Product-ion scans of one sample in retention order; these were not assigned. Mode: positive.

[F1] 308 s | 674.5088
m_z = [117.0911, 132.0831, 145.1375, 175.1331, 233.1764, 337.1037, 365.1393, 365.1747, 387.2071, 442.1304, 507.1445, 527.0857, 559.0205, 598.3516, 621.4446, 657.4755, 669.8027, 674.5137]
intensity = [44, 12, 12, 63, 18, 28, 21, 12, 12, 14, 13, 15, 12, 15, 16, 14, 12, 100]

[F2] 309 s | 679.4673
m_z = [159.1066, 176.1522, 188.1049, 286.0687, 337.1063, 338.1076, 358.0926, 365.1391, 366.1476, 369.1328, 538.5240, 547.3638, 611.9078, 625.7509, 676.5150, 677.4690, 677.6045, 679.4668]
intensity = [1, 1, 1, 1, 6, 1, 1, 8, 3, 1, 1, 1, 1, 1, 1, 1, 1, 100]

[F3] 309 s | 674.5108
m_z = [100.0677, 117.0918, 133.0639, 157.1228, 175.1146, 202.0915, 309.1575, 337.1072, 347.1282, 365.1446, 417.5107, 425.3147, 477.5407, 541.0729, 571.0000, 643.4726, 657.4863, 674.5182]
intensity = [16, 42, 19, 16, 26, 18, 21, 21, 18, 44, 18, 16, 20, 17, 18, 17, 30, 100]

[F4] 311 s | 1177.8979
m_z = [175.1492, 275.2024, 339.2707, 357.2818, 358.2852, 359.2876, 375.2928, 376.2950, 785.5999, 786.6030, 787.6058]
intensity = [2, 2, 3, 100, 27, 3, 10, 3, 33, 17, 5]

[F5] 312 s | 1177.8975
m_z = [195.1387, 215.1808, 275.2012, 339.2707, 357.2817, 358.2845, 359.2875, 375.2927, 376.2950, 785.5993, 786.6022, 787.6053]
intensity = [2, 2, 3, 3, 100, 25, 4, 10, 3, 30, 15, 4]

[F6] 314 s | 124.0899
m_z = [83.0599, 84.0437, 84.9629, 105.9740, 106.0282, 124.0881]
intensity = [3, 3, 2, 2, 3, 100]

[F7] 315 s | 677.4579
m_z = [125.0296, 144.8143, 184.0101, 237.1174, 241.9844, 267.0971, 277.2325, 337.1027, 338.7838, 365.1395, 366.1345, 405.0524, 454.1595, 478.8948, 528.9882, 538.5068, 617.1887, 677.4550]
intensity = [10, 17, 12, 10, 10, 9, 10, 55, 10, 100, 27, 12, 11, 10, 10, 13, 12, 78]

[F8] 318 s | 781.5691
m_z = [159.1217, 193.1224, 211.1528, 213.1674, 281.1821, 337.2556, 338.2565, 355.2654, 356.2674, 357.2753, 373.2775, 374.2790, 375.2913, 391.2964, 447.2304, 743.3746, 779.5110, 781.5641]
intensity = [9, 8, 6, 5, 6, 38, 17, 100, 30, 15, 99, 17, 11, 9, 5, 7, 7, 30]

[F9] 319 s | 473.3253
m_z = [99.0337, 113.0607, 185.0371, 207.1750, 207.9675, 209.1342, 211.9611, 256.0650, 258.9217, 348.0681, 406.6743, 431.2500, 449.2641, 470.2991, 471.1977, 471.3083, 471.3731, 473.3280]
intensity = [12, 10, 11, 10, 11, 9, 9, 9, 9, 9, 9, 12, 20, 19, 11, 11, 11, 100]

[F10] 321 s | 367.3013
m_z = [99.0495, 119.0850, 122.1045, 177.1833, 181.0913, 227.1812, 239.1872, 255.1714, 295.2102, 313.0754, 315.1720, 316.0889, 365.0977, 365.1389, 365.1952, 365.2635, 365.3191, 367.3058]
intensity = [13, 11, 8, 10, 8, 16, 9, 8, 8, 9, 9, 9, 10, 100, 8, 8, 14, 27]

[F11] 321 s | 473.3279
m_z = [132.1025, 138.0928, 167.9798, 201.9603, 329.1389, 363.1755, 364.7429, 372.7537, 394.2791, 399.3185, 406.8144, 413.4954, 440.3294, 447.2379, 448.2498, 455.3242, 471.3138, 473.3285]
intensity = [6, 5, 5, 5, 6, 6, 6, 7, 5, 9, 6, 6, 6, 6, 6, 8, 25, 100]

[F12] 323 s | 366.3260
m_z = [107.0874, 109.1011, 111.1154, 147.1158, 157.1034, 162.1410, 171.0265, 203.1815, 213.1710, 227.1815, 243.2137, 249.2311, 253.1702, 281.2192, 283.2521, 317.0389, 364.2636, 366.3293]
intensity = [38, 34, 33, 54, 33, 37, 32, 34, 58, 70, 48, 36, 30, 36, 44, 30, 30, 100]

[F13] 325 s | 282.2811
m_z = [79.0511, 96.0885, 135.0547, 139.0749, 150.0632, 171.0874, 177.0083, 177.1649, 199.0991, 205.2025, 226.2533, 247.2475, 252.2688, 264.2237, 264.2661, 265.2768, 280.2655, 282.2822]
intensity = [3, 6, 4, 3, 3, 3, 4, 3, 3, 4, 3, 3, 14, 3, 5, 5, 3, 100]

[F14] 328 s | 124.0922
m_z = [81.0339, 83.0586, 96.0431, 99.9575]
intensity = [50, 71, 45, 100]

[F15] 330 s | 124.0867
m_z = [87.0976, 124.0880]
intensity = [3, 100]

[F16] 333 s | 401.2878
m_z = [176.0869, 197.0128, 200.9389, 207.0640, 211.0950, 216.8933, 226.9137, 267.0884, 273.0803, 273.2283, 294.2455, 341.9509, 371.0760, 379.0001, 391.0240, 399.2893, 399.3223, 401.2881]
intensity = [7, 17, 6, 7, 9, 7, 7, 7, 9, 9, 7, 8, 8, 12, 10, 12, 19, 100]

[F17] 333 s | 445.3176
m_z = [75.0420, 101.0702, 138.0940, 140.9846, 271.8726, 277.0162, 281.1070, 287.2198, 295.0794, 302.0010, 306.2877, 312.2851, 378.8050, 392.3282, 407.0524, 443.1163, 443.3359, 445.3181]
intensity = [8, 8, 8, 7, 7, 10, 8, 9, 9, 8, 12, 8, 9, 9, 14, 12, 11, 100]

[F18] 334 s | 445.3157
m_z = [156.0825, 160.1218, 165.0957, 242.9949, 252.2695, 262.2586, 266.9854, 341.0842, 387.2043, 399.3626, 401.0228, 410.3266, 427.0728, 428.3317, 429.3172, 443.3296, 443.7115, 445.3146]
intensity = [11, 9, 10, 13, 8, 9, 9, 8, 10, 11, 9, 8, 11, 10, 11, 26, 11, 100]

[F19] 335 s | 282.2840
m_z = [83.0833, 105.0350, 133.0679, 151.0914, 166.0935, 166.1295, 188.0498, 216.0106, 231.1337, 243.0975, 246.9901, 252.2712, 253.2574, 258.1183, 264.2711, 265.1483, 266.1051, 271.7321]
intensity = [28, 38, 36, 44, 36, 32, 33, 32, 47, 36, 38, 72, 39, 42, 100, 51, 32, 40]

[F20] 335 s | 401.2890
m_z = [115.0361, 115.9677, 149.1316, 212.1534, 215.9194, 230.8977, 254.9501, 292.3616, 330.9102, 350.2979, 353.2552, 357.2487, 358.2707, 359.7023, 383.2137, 392.6768, 399.3180, 401.2885]
intensity = [6, 7, 8, 9, 8, 6, 9, 9, 7, 7, 11, 7, 11, 7, 7, 11, 30, 100]

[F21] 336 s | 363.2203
m_z = [106.0670, 110.0378, 136.0096, 163.0817, 178.0134, 256.0485, 260.9496, 267.0200, 273.1575, 306.0327, 332.9796, 336.9483, 343.2480, 347.0873, 350.1511, 351.1557, 358.0302, 363.2172]
intensity = [29, 40, 36, 84, 30, 30, 59, 30, 32, 40, 70, 48, 43, 38, 43, 56, 35, 100]

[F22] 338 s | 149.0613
m_z = [105.0348, 108.0698, 130.0064, 130.0842, 149.0607]
intensity = [27, 4, 7, 4, 100]

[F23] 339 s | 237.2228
m_z = [96.0936, 99.0809, 113.0944, 119.0514, 125.1342, 135.1159, 138.1394, 139.1525, 140.9971, 149.1315, 151.1461, 177.1588, 190.0641, 201.9898, 202.9919, 219.2154, 231.0949, 237.2189]
intensity = [10, 11, 6, 6, 12, 10, 7, 7, 7, 14, 13, 7, 10, 11, 12, 77, 7, 100]

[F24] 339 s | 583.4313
m_z = [208.0558, 284.1304, 292.9401, 293.1366, 293.1777, 300.2948, 311.1893, 312.1944, 329.2019, 329.2422, 330.2083, 347.1802, 347.2157, 348.2162, 379.2022, 581.2768, 581.3672, 583.4282]
intensity = [10, 6, 6, 5, 12, 6, 98, 18, 75, 6, 29, 7, 45, 19, 6, 7, 7, 100]

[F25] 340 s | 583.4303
m_z = [133.1000, 159.1233, 167.0490, 175.0887, 208.0608, 293.1845, 311.1500, 311.1913, 312.1914, 323.0160, 327.2682, 329.1988, 330.1995, 347.2140, 393.1172, 419.1655, 421.2686, 583.4307]
intensity = [8, 9, 10, 7, 12, 22, 8, 58, 16, 8, 11, 75, 17, 51, 10, 9, 7, 100]

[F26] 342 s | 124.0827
m_z = [84.9630]
intensity = [100]

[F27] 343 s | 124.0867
m_z = [81.0616, 84.9608, 99.9442, 107.0483, 124.0877]
intensity = [2, 2, 1, 1, 100]

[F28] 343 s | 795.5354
m_z = [145.1049, 201.1700, 243.0896, 260.9746, 273.9380, 293.1383, 303.1586, 355.2617, 389.2638, 511.8459, 580.1650, 585.2260, 627.5546, 669.0507, 743.5121, 743.5977, 761.5179, 779.0713]
intensity = [69, 100, 72, 69, 92, 100, 69, 100, 86, 69, 81, 83, 81, 75, 72, 75, 97, 69]

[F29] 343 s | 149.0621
m_z = [77.0338, 105.0355, 122.0201, 149.0619]
intensity = [6, 37, 7, 100]

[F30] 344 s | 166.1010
m_z = [83.0594, 84.9628, 102.9700, 123.0913, 124.0864, 125.0741, 125.9848, 140.9478, 143.9968, 148.0911, 166.1011]
intensity = [6, 19, 10, 4, 51, 13, 6, 4, 7, 4, 100]

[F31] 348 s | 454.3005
m_z = [121.0994, 140.0703, 156.0400, 156.9486, 187.1426, 189.0472, 198.0567, 237.1058, 279.1574, 311.2511, 313.2756, 314.2769, 315.2784, 334.1449, 364.0602, 390.4797, 415.2169, 452.3308]
intensity = [10, 15, 15, 9, 10, 9, 8, 8, 9, 10, 100, 14, 9, 9, 8, 9, 9, 9]

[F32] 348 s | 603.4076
m_z = [85.1026, 173.0591, 234.9952, 253.1720, 337.1075, 341.2921, 368.2562, 427.6942, 456.1377, 523.3261, 539.2829, 540.2906, 562.9976, 578.0395, 585.3909, 591.9278, 600.4673, 603.4135]
intensity = [10, 8, 9, 8, 13, 9, 8, 9, 8, 8, 9, 7, 8, 10, 8, 11, 10, 100]

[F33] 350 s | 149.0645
m_z = [95.0517, 105.0334, 123.0882, 129.0452, 130.0094, 134.0164]
intensity = [19, 100, 17, 22, 17, 23]

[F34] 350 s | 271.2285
m_z = [81.0691, 85.0992, 95.0846, 97.1007, 107.0882, 109.1033, 113.0961, 133.1035, 137.1313, 151.1486, 179.1448, 207.2110, 217.1967, 218.1960, 225.2208, 235.2074, 253.2165, 271.2303]
intensity = [9, 8, 6, 13, 13, 13, 37, 7, 7, 6, 9, 8, 17, 7, 26, 18, 16, 100]

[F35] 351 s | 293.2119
m_z = [81.0683, 149.0232, 163.1470, 169.9946, 178.1733, 193.1058, 204.0951, 207.0382, 221.1235, 228.9718, 236.0062, 241.1715, 242.1068, 249.1796, 291.2122, 293.2118]
intensity = [6, 7, 6, 10, 12, 8, 6, 10, 5, 5, 8, 9, 9, 6, 5, 100]

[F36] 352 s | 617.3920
m_z = [191.9564, 246.9244, 247.9368, 269.9388, 277.0926, 286.9399, 287.9513, 289.9448, 309.9547, 371.9681, 393.9728, 413.9771, 415.9781, 455.9915, 477.9917, 540.0059, 558.0076, 617.3898]
intensity = [25, 57, 32, 24, 26, 27, 38, 64, 31, 28, 54, 51, 25, 36, 49, 100, 27, 79]

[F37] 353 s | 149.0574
m_z = [105.0331, 107.0645, 137.0260, 149.0606]
intensity = [19, 7, 9, 100]

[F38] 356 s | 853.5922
m_z = [103.0536, 176.1525, 185.9866, 201.1556, 214.0207, 231.0805, 284.1044, 302.9767, 455.2839, 534.9652, 555.9399, 578.7231, 606.1555, 710.6904, 771.3821, 774.9158, 850.6606, 853.5988]
intensity = [7, 8, 6, 6, 9, 6, 9, 6, 7, 9, 7, 7, 6, 7, 6, 6, 7, 100]

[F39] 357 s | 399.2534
m_z = [85.0313, 101.0955, 136.1185, 173.1325, 187.0302, 199.0723, 237.2173, 249.9674, 290.9672, 299.1360, 299.1653, 300.1695, 351.6894, 380.8147, 384.3502, 397.1614, 397.3749, 399.2550]
intensity = [10, 27, 9, 8, 10, 64, 9, 12, 8, 15, 64, 27, 9, 14, 10, 9, 9, 100]

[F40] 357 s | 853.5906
m_z = [184.0750, 255.2048, 321.1529, 326.2156, 339.2768, 340.8806, 401.1901, 422.3495, 423.0104, 427.1830, 429.2755, 433.2071, 450.1725, 498.2708, 499.7533, 578.2227, 849.6462, 853.5901]
intensity = [8, 8, 9, 11, 9, 11, 9, 7, 9, 7, 7, 13, 9, 8, 7, 8, 7, 100]

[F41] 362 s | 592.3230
m_z = [125.0935, 177.1152, 180.1018, 237.1147, 273.1574, 301.1573, 302.1629, 303.1701, 304.1799, 342.9196, 343.1712, 344.1706, 346.1902, 466.2323, 467.2453, 590.1591, 590.3195, 592.3183]
intensity = [9, 8, 28, 7, 7, 100, 37, 39, 10, 7, 47, 13, 10, 21, 10, 10, 9, 21]

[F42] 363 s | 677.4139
m_z = [299.0664, 331.1648, 337.1078, 338.1093, 365.1419, 366.1480, 393.4494, 496.0280, 498.1908, 519.2444, 537.5019, 538.5222, 539.5172, 619.4396, 631.4215, 633.3748, 674.4230, 677.4190]
intensity = [8, 11, 53, 8, 84, 14, 8, 9, 8, 9, 14, 30, 14, 8, 17, 8, 10, 100]

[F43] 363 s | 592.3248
m_z = [164.0671, 180.1023, 239.1559, 259.1396, 270.1200, 273.1607, 299.1336, 301.1558, 302.1576, 303.1687, 304.1766, 343.1696, 344.1507, 344.1751, 464.2341, 466.2348, 559.6826, 592.3226]
intensity = [7, 30, 5, 6, 6, 10, 6, 100, 39, 26, 9, 57, 6, 10, 5, 12, 6, 16]

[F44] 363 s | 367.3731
m_z = [103.1270, 109.1067, 147.0457, 173.0140, 202.1309, 226.1093, 293.1339, 308.1998, 336.1118, 337.2004, 346.1992, 348.8144, 350.3496, 352.1257, 365.1388, 365.1802, 365.2775, 367.3730]
intensity = [4, 6, 6, 6, 5, 6, 6, 5, 6, 6, 4, 4, 7, 6, 100, 9, 4, 60]

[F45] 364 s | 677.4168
m_z = [141.0908, 229.7824, 308.2652, 337.1100, 338.1155, 361.0662, 365.1371, 366.1393, 370.9152, 400.3835, 464.9729, 532.2411, 536.5196, 538.5264, 573.3818, 607.6671, 631.4142, 677.4211]
intensity = [8, 11, 8, 50, 8, 8, 60, 13, 7, 7, 10, 9, 12, 13, 17, 9, 20, 100]

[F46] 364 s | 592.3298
m_z = [180.1041, 211.1223, 273.1584, 287.1360, 299.1367, 300.1967, 301.0604, 301.1593, 302.1600, 303.1687, 304.1768, 333.1778, 337.1090, 343.1677, 344.1754, 465.2267, 466.2342, 592.3219]
intensity = [39, 5, 6, 6, 9, 5, 5, 100, 21, 22, 8, 6, 6, 43, 13, 5, 13, 18]

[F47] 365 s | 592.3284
m_z = [164.0709, 180.1040, 198.0928, 211.1255, 214.7892, 299.1421, 301.1173, 301.1562, 302.1615, 303.1385, 303.1763, 304.1773, 343.1698, 344.1676, 419.3774, 464.2256, 466.2372, 467.2412]
intensity = [7, 22, 6, 7, 6, 11, 6, 100, 32, 6, 20, 7, 28, 17, 6, 6, 7, 8]

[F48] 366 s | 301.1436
m_z = [83.0845, 147.0679, 149.0054, 151.0775, 171.1386, 217.0952, 221.9874, 232.1203, 232.9085, 239.1415, 242.9306, 243.0632, 257.1552, 275.2634, 282.2776, 282.3200, 283.3182, 301.1419]
intensity = [10, 6, 6, 6, 7, 8, 6, 6, 6, 6, 8, 6, 6, 8, 12, 12, 13, 100]

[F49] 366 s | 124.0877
m_z = [80.0511, 107.0618, 124.0884]
intensity = [3, 2, 100]

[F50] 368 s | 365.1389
m_z = [86.0983, 89.0597, 109.1030, 121.1008, 143.9994, 163.0797, 228.1352, 241.1351, 243.0827, 257.1485, 273.1523, 275.1581, 303.1519, 307.1936, 318.2238, 321.0420, 350.3400, 365.1384]
intensity = [13, 7, 3, 3, 4, 3, 3, 3, 3, 4, 3, 11, 4, 3, 4, 3, 3, 100]

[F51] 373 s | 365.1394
m_z = [86.0975, 125.0736, 135.1167, 137.0672, 153.0221, 161.0878, 165.0953, 181.0808, 223.0156, 223.9027, 254.2113, 267.1702, 302.6871, 324.1458, 347.3219, 355.9709, 363.1808, 365.1396]
intensity = [4, 3, 4, 4, 5, 4, 4, 4, 4, 6, 5, 6, 6, 5, 4, 5, 4, 100]

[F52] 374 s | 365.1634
m_z = [81.0707, 85.0880, 99.0445, 147.0178, 149.1062, 151.1582, 187.0246, 237.0789, 247.2460, 257.2331, 284.0020, 287.8246, 294.9940, 311.0385, 339.2336, 345.3274, 352.2666, 363.3278]
intensity = [59, 76, 53, 62, 65, 100, 71, 56, 56, 82, 76, 76, 85, 71, 74, 74, 71, 65]

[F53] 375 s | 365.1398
m_z = [85.9602, 101.1079, 103.1239, 109.1007, 121.0655, 168.0682, 183.1071, 223.0619, 241.1592, 257.1447, 258.9586, 317.1688, 318.3185, 345.3287, 346.3237, 363.2157, 363.2528, 365.1429]
intensity = [7, 4, 4, 4, 3, 4, 6, 5, 4, 4, 7, 4, 4, 4, 5, 7, 9, 100]

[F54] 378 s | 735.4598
m_z = [135.0064, 153.0926, 193.0818, 220.0401, 222.1174, 241.1256, 339.2202, 345.2423, 407.0623, 531.1818, 547.3270, 586.4257, 689.4506, 690.4507, 693.9497, 702.7617, 732.5073, 735.4572]
intensity = [6, 6, 6, 7, 6, 7, 10, 9, 6, 6, 7, 6, 9, 11, 6, 6, 6, 100]

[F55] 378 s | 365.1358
m_z = [86.1001, 107.0365, 125.1262, 159.0659, 183.0817, 205.1514, 243.0960, 324.2082, 339.2227, 340.1517, 349.1637, 359.2641, 361.0463, 363.1801, 363.2239, 363.2625, 363.3420, 365.1393]
intensity = [5, 3, 3, 3, 2, 3, 2, 3, 3, 3, 2, 2, 2, 4, 2, 3, 4, 100]

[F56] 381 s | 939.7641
m_z = [321.2132, 339.2227, 340.2285, 345.2403, 357.2354, 358.2384, 375.2457, 376.2498, 639.4936, 640.4976, 641.4992, 645.5139]
intensity = [9, 38, 7, 26, 44, 9, 19, 4, 100, 40, 7, 3]

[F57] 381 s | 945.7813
m_z = [345.2409, 346.2450, 347.2469, 357.2349, 639.4964, 640.4987, 641.4985, 642.4990, 643.4857, 645.5099, 646.5148]
intensity = [100, 19, 2, 3, 3, 5, 8, 2, 3, 21, 10]

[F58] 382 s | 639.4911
m_z = [272.1024, 321.2155, 325.1644, 337.1067, 338.1071, 339.0870, 339.2243, 340.2249, 341.2224, 345.2415, 357.2354, 358.2405, 359.2383, 375.2457, 376.2525, 637.3508, 637.4494, 639.4957]
intensity = [4, 19, 5, 33, 8, 4, 87, 15, 4, 5, 80, 21, 4, 45, 9, 4, 5, 100]

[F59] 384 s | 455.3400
m_z = [98.9835, 115.0386, 116.0039, 140.0703, 158.9485, 218.0477, 283.2899, 284.2945, 313.2759, 314.2810, 388.1432, 392.3053, 414.2323, 436.2446, 436.2852, 439.6876, 453.3573, 455.3391]
intensity = [3, 8, 3, 5, 3, 3, 5, 3, 19, 5, 3, 3, 4, 3, 5, 3, 3, 100]

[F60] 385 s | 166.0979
m_z = [81.0411, 84.9623, 105.9445, 109.0717, 120.9825, 123.0920, 123.1247, 124.0889, 125.0801, 125.9849, 134.9910, 147.0420, 147.0947, 148.0596, 148.0805, 162.0004, 166.0982]
intensity = [4, 14, 8, 6, 6, 5, 8, 81, 8, 8, 6, 4, 6, 6, 5, 5, 100]

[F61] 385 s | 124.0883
m_z = [83.0603, 84.0469, 124.0879]
intensity = [2, 3, 100]

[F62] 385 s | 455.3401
m_z = [115.0371, 140.0643, 151.1316, 201.1746, 220.0126, 282.2732, 285.9706, 313.2748, 314.2805, 355.0327, 356.0691, 393.2338, 430.0232, 434.0884, 436.2884, 453.2889, 453.3315, 455.3375]
intensity = [6, 3, 3, 3, 3, 6, 3, 29, 8, 3, 3, 6, 3, 3, 3, 3, 4, 100]

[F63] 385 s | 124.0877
m_z = [83.0530, 84.0440, 124.0872]
intensity = [2, 3, 100]

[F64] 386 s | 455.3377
m_z = [86.0964, 116.0423, 118.0005, 119.0841, 139.0753, 140.0666, 155.0172, 195.0940, 253.1463, 303.9881, 306.9878, 313.2768, 314.2716, 322.1362, 393.2499, 432.7496, 453.2439, 455.3419]
intensity = [4, 4, 4, 4, 5, 8, 6, 5, 6, 4, 4, 32, 6, 5, 9, 4, 9, 100]

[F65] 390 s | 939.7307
m_z = [343.2254, 344.2285, 345.2305, 355.2189, 635.4642, 636.4634, 637.4695, 641.4783, 642.4837, 643.4858]
intensity = [100, 17, 3, 2, 3, 3, 3, 23, 8, 2]

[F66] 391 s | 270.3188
m_z = [85.1024, 99.1192, 134.9926, 138.1837, 139.0696, 140.0331, 172.0803, 186.1873, 192.0292, 196.1222, 220.0324, 230.1397, 235.2057, 251.1582, 270.3172]
intensity = [11, 2, 3, 4, 4, 4, 6, 2, 4, 2, 3, 3, 2, 4, 100]

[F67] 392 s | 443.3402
m_z = [101.0736, 142.9486, 165.0915, 193.0629, 203.0518, 210.9295, 243.0663, 308.7967, 311.1483, 321.1854, 337.3338, 343.2169, 371.2386, 373.2372, 386.1738, 412.2357, 441.3246, 443.3398]
intensity = [5, 8, 6, 6, 7, 8, 6, 6, 9, 6, 7, 6, 6, 6, 7, 5, 8, 100]

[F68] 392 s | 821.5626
m_z = [199.1485, 222.0297, 355.2642, 356.2740, 373.2790, 374.2784, 413.2702, 414.2780, 431.2776, 432.2851, 449.2917, 489.1791, 618.4447, 746.5551, 818.6304, 819.0507, 819.6232, 821.5599]
intensity = [2, 2, 10, 7, 2, 3, 9, 2, 17, 6, 2, 2, 2, 2, 2, 2, 2, 100]

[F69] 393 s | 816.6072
m_z = [161.1316, 184.0745, 227.1490, 247.1709, 355.2662, 356.2684, 373.2752, 413.2730, 431.2794, 727.5364, 728.5255, 745.5623, 746.5538, 763.5553, 781.5685, 799.5724, 800.5800, 816.6190]
intensity = [5, 25, 5, 5, 100, 25, 6, 6, 12, 13, 6, 8, 5, 8, 7, 8, 11, 16]

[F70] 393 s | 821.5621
m_z = [172.8827, 181.0553, 355.2649, 356.2743, 357.2798, 413.2701, 414.2852, 431.2801, 432.2809, 449.2908, 703.9431, 729.5374, 764.5499, 800.5908, 817.6133, 818.6318, 819.6216, 821.5629]
intensity = [2, 2, 11, 8, 3, 11, 2, 14, 3, 3, 2, 2, 2, 2, 2, 3, 2, 100]

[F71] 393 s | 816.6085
m_z = [86.0950, 184.0764, 209.1296, 227.1812, 255.2164, 355.2665, 356.2705, 357.2690, 373.2770, 413.2664, 431.2837, 727.5391, 728.5329, 763.5447, 764.5583, 799.5862, 800.5800, 816.6060]
intensity = [5, 16, 5, 5, 4, 100, 31, 4, 10, 16, 13, 10, 8, 5, 5, 7, 7, 14]

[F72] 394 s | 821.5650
m_z = [184.0755, 188.9527, 196.0471, 196.9809, 204.0838, 304.8129, 341.9221, 343.2051, 355.2669, 356.2678, 374.2897, 413.2664, 431.2828, 626.7911, 729.5648, 818.6196, 819.5435, 821.5628]
intensity = [3, 3, 4, 3, 4, 3, 3, 4, 9, 8, 5, 13, 10, 3, 4, 3, 18, 100]

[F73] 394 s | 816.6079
m_z = [184.0733, 199.1533, 337.1043, 355.2656, 356.2663, 373.2784, 414.2761, 431.2391, 431.2816, 552.5343, 664.4749, 727.5530, 728.5319, 764.5577, 812.6341, 813.6833, 814.5806, 816.6049]
intensity = [30, 18, 10, 100, 24, 16, 12, 14, 30, 28, 10, 10, 18, 10, 10, 10, 12, 41]

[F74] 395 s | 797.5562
m_z = [245.1556, 255.2121, 259.1715, 337.2474, 355.2674, 356.2676, 373.2801, 374.2847, 538.5312, 727.5237, 728.5355, 745.5569, 746.5630, 763.5640, 781.4764, 793.4916, 794.4974, 795.5417]
intensity = [7, 12, 7, 11, 100, 22, 14, 9, 13, 6, 8, 16, 15, 14, 7, 8, 9, 14]

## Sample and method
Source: Homo sapiens
MS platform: impact
Method: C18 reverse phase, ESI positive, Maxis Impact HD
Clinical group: healthy
Material: feces
Extract: ethanol-water (9:1)
Time: day 18
Project: Malawi Legume Study
Tags: Stool, metabolomics
Accession: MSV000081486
